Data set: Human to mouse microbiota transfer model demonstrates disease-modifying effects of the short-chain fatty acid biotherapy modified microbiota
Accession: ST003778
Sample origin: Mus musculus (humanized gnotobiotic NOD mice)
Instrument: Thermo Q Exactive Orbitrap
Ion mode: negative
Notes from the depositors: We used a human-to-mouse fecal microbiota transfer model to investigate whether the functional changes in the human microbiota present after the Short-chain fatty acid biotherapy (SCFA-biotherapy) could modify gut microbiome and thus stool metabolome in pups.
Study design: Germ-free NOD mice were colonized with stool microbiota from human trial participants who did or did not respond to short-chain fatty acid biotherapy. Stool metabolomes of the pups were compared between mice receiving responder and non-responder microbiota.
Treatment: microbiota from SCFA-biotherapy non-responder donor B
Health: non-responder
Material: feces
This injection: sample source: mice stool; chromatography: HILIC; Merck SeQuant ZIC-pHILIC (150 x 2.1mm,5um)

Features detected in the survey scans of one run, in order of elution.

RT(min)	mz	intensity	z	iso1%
14.10	366.1403	3.4e5	-	-
14.10	452.1405	2.8e5	-	-
14.12	248.0772	9.0e5	-	-
14.12	330.1186	3.4e5	-	-
14.12	169.0504	2.9e5	-	-
14.12	225.0979	2.4e5	-	-
14.14	190.0508	6.9e5	-	-
14.14	235.0458	4.7e5	-	-
14.14	345.1661	3.3e5	-	-
14.14	251.0227	2.8e5	-	-
14.14	251.1397	2.5e5	-	-
14.15	335.1459	3.4e5	-	-
14.17	124.0401	1.2e6	-	-
14.17	295.1294	3.8e5	-	-
14.17	189.0767	3.5e5	-	-
14.18	404.1313	5.1e5	-	-
14.18	158.0457	4.5e5	-	-
14.18	467.1397	3.5e5	-	-
14.20	281.1253	1.5e6	1	18
14.20	288.1208	9.3e5	1	20
14.21	157.0140	5.3e5	-	-
14.23	144.0665	7.7e5	-	-
14.23	424.1831	3.1e5	-	-
14.24	207.9919	1.4e6	-	-
14.24	311.1225	7.5e5	-	-
14.26	269.1139	1.2e6	-	-
14.26	319.1145	8.6e5	-	-
14.26	286.0913	6.9e5	-	-
14.26	276.1285	3.0e5	-	-
14.26	295.0472	3.0e5	-	-
14.26	314.0865	3.0e5	-	-
14.27	293.0993	1.1e6	1	15
14.27	218.0101	1.0e6	-	-
14.27	401.1199	3.4e5	-	-
14.29	392.1936	7.4e5	1	27
14.29	320.0441	7.3e5	-	-
14.29	228.0510	4.9e5	-	-
14.29	285.1117	3.8e5	-	-
14.30	262.0388	1.4e6	-	-
14.30	96.9696	1.1e6	-	-
14.30	197.0321	1.1e6	-	-
14.30	124.0071	4.5e5	-	-
14.30	331.1503	4.1e5	-	-
14.32	340.1249	6.5e5	-	-
14.32	377.1672	2.4e5	-	-
14.33	218.0667	2.6e6	1	10
14.33	471.1845	3.5e5	-	-
14.33	267.1347	3.2e5	-	-
14.33	428.1674	3.0e5	-	-
14.35	274.1291	1.8e6	-	-
14.35	329.1040	1.2e6	1	18
14.35	98.9667	5.4e5	-	-
14.35	131.0459	3.1e5	-	-
14.36	198.0241	9.7e5	-	-
14.36	253.0932	6.2e5	-	-
14.36	174.0769	5.9e5	-	-
14.36	250.0388	4.5e5	-	-
14.36	382.1977	4.2e5	-	-
14.36	342.1660	3.0e5	-	-
14.36	167.0348	2.9e5	-	-
14.36	321.0950	2.7e5	-	-
14.36	85.0293	2.7e5	-	-
14.38	328.0890	1.8e6	-	-
14.38	237.1241	5.1e5	-	-
14.38	156.0665	2.7e5	-	-
14.39	341.1086	2.3e6	-	-
14.39	206.0569	1.3e6	1	12
14.39	237.0073	4.5e5	-	-
14.39	277.1404	3.2e5	-	-
14.41	250.0930	2.1e6	-	-
14.41	289.0690	4.5e5	-	-
14.41	464.2144	4.1e5	-	-
14.41	394.1342	2.5e5	-	-
14.41	254.0782	2.5e5	-	-
14.42	130.0508	2.7e6	1	6
14.42	203.0671	2.5e6	1	8
14.42	449.1282	4.1e5	1	37
14.42	171.0297	3.9e5	-	-
14.42	374.1577	2.6e5	-	-
14.44	412.0912	2.6e5	-	-
14.45	230.0666	1.8e6	-	-
14.45	356.1457	1.3e6	-	-
14.45	89.0241	1.0e6	-	-
14.45	306.1381	5.1e5	-	-
14.45	485.1498	2.5e5	-	-
14.47	201.1242	6.6e5	-	-
14.47	176.0439	6.1e5	-	-
14.47	466.1182	4.3e5	-	-
14.47	357.1440	3.4e5	-	-
14.48	173.0453	9.8e5	-	-
14.48	260.0770	8.1e5	-	-
14.48	430.1581	3.9e5	-	-
14.48	446.1409	3.8e5	-	-
14.48	299.0780	3.1e5	-	-
14.50	118.0508	1.8e6	-	-
14.50	216.0509	1.2e6	-	-
14.50	315.0712	1.0e6	-	-
14.50	256.0937	7.9e5	1	21
14.50	267.0290	5.2e5	-	-
14.50	201.0877	4.0e5	-	-
14.50	221.0779	3.1e5	-	-
14.51	121.0293	7.4e5	-	-
14.51	275.0759	4.7e5	-	-
14.51	405.0477	3.2e5	-	-
14.53	286.0597	9.4e5	-	-
14.53	419.1312	8.9e5	1	18
14.53	217.0292	6.7e5	-	-
14.53	311.0557	5.3e5	-	-
14.53	187.0247	5.2e5	-	-
14.53	314.0549	2.8e5	-	-
14.53	225.0611	2.8e5	-	-
14.54	165.0191	2.4e6	1	11
14.54	415.1705	1.2e6	1	27
14.54	255.0508	1.0e6	-	-
14.54	357.1035	5.8e5	-	-
14.54	238.0385	5.8e5	-	-
14.54	227.0229	5.7e5	-	-
14.54	226.0831	5.2e5	-	-
14.54	123.0612	4.5e5	-	-
14.54	206.0667	4.3e5	-	-
14.56	278.0879	8.5e5	-	-
14.56	215.1146	6.2e5	-	-
14.56	243.0618	4.7e5	-	-
14.56	432.1505	3.3e5	-	-
14.56	163.0733	2.9e5	-	-
14.56	327.1173	2.5e5	-	-
14.58	215.0325	2.5e6	-	-
14.58	153.0171	2.9e5	-	-
14.59	404.1776	3.6e5	-	-
14.59	358.1620	3.3e5	-	-
14.59	291.1559	3.1e5	-	-
14.59	207.1137	2.8e5	-	-
14.61	285.0284	1.2e6	-	-
14.61	164.0715	1.2e6	1	13
14.61	270.0610	1.1e6	-	-
14.61	215.0220	3.1e5	-	-
14.61	359.1190	2.5e5	-	-
14.61	362.1083	2.5e5	-	-
14.62	89.0242	1.6e6	-	-
14.62	193.0351	1.3e6	-	-
14.62	340.1499	7.4e5	-	-
14.62	210.0403	4.8e5	-	-
14.62	501.1431	2.9e5	-	-
14.62	290.1240	2.8e5	-	-
14.64	204.0510	2.2e6	1	10
14.64	425.1673	5.3e5	-	-
14.64	392.1193	2.9e5	-	-
14.65	314.1354	1.7e6	-	-
14.65	271.1294	9.4e5	-	-
14.65	223.1086	7.7e5	-	-
14.65	368.0980	3.6e5	-	-
14.65	268.0130	2.5e5	-	-
14.67	446.1774	4.4e5	-	-
14.67	450.1610	2.7e5	-	-
14.67	361.1607	2.6e5	-	-
14.68	200.0562	1.9e6	-	-
14.68	202.0831	1.7e6	1	10
14.68	239.0770	8.5e5	-	-
14.68	247.0459	5.3e5	-	-
14.68	146.0262	2.8e5	-	-
14.70	276.0721	6.0e5	-	-
14.70	416.1184	3.8e5	-	-
14.71	132.0664	3.2e5	-	-
14.73	187.1085	1.0e6	-	-
14.73	244.0821	8.5e5	-	-
14.73	227.1036	7.0e5	-	-
14.73	329.0863	5.8e5	-	-
14.73	249.0971	5.2e5	-	-
14.73	325.0345	3.0e5	-	-
14.74	408.1505	5.6e5	-	-
14.74	279.0176	5.5e5	-	-
14.74	293.0331	2.7e5	-	-
14.76	173.0565	1.3e6	-	-
14.76	299.0407	9.2e5	-	-
14.76	211.0821	5.0e5	-	-
14.76	394.1725	2.6e5	-	-
14.77	90.9712	1.1e6	-	-
14.77	222.9915	9.6e5	-	-
14.77	349.1609	4.8e5	-	-
14.79	161.0562	3.1e5	-	-
14.80	222.0439	1.5e6	1	17
14.80	259.0820	7.6e5	-	-
14.80	337.0769	2.9e5	-	-
14.80	326.0866	2.8e5	-	-
14.82	321.0717	7.9e5	-	-
14.82	326.1088	5.4e5	-	-
14.82	272.1241	4.4e5	-	-
14.82	270.1094	3.8e5	-	-
14.82	312.1199	3.6e5	-	-
14.82	92.0473	3.6e5	-	-
14.82	330.0988	3.0e5	-	-
14.83	273.0612	1.9e6	-	-
14.83	199.0609	1.3e6	1	10
14.83	153.0554	5.3e5	-	-
14.83	300.0478	4.6e5	-	-
14.83	368.1192	3.7e5	-	-
14.83	204.0875	3.6e5	-	-
14.83	384.1151	3.1e5	-	-
14.83	311.0767	2.8e5	-	-
14.85	335.1456	2.0e6	1	14
